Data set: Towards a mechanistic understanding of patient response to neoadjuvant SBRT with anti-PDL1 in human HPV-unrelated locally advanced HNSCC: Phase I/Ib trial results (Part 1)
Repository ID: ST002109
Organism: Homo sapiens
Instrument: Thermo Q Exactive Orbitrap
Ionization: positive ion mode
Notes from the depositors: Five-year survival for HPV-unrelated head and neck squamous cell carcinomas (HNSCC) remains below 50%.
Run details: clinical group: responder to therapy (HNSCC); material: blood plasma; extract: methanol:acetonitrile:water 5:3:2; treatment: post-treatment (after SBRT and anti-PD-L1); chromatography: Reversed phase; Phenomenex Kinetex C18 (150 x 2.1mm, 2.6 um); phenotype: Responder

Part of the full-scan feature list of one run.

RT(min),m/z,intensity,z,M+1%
0.65,229.118,3.0e5,-,-
0.65,121.072,2.8e5,-,-
0.65,85.029,2.7e5,-,-
0.65,181.009,2.6e5,-,-
0.65,175.108,2.3e5,-,-
0.65,100.113,2.3e5,-,-
0.65,99.043,1.9e5,-,-
0.65,173.042,1.1e5,-,-
0.65,89.507,9.4e4,-,-
0.66,124.039,3.5e5,-,-
0.66,236.998,3.0e5,-,-
0.66,219.047,2.8e5,-,-
0.66,137.987,2.6e5,-,-
0.66,121.040,2.5e5,-,-
0.66,119.084,2.4e5,-,-
0.66,328.916,2.3e5,-,-
0.66,154.084,2.3e5,-,-
0.66,178.134,2.3e5,-,-
0.66,233.982,1.9e5,-,-
0.66,113.035,1.8e5,-,-
0.66,130.526,1.5e5,-,-
0.66,174.014,1.4e5,-,-
0.66,86.546,1.4e5,-,-
0.66,113.108,1.2e5,-,-
0.66,111.020,1.1e5,-,-
0.66,304.960,9.8e4,-,-
0.66,103.051,9.5e4,-,-
0.66,310.976,2.4e5,-,-
0.66,154.990,2.4e5,-,-
0.66,265.023,2.1e5,-,-
0.66,332.958,1.9e5,-,-
0.66,210.050,1.8e5,-,-
0.66,157.083,1.7e5,-,-
0.66,263.013,1.4e5,-,-
0.66,171.076,1.3e5,-,-
0.66,174.055,1.3e5,-,-
0.66,231.084,1.2e5,-,-
0.66,134.045,1.1e5,-,-
0.66,154.122,1.0e5,-,-
0.66,112.040,7.8e4,-,-
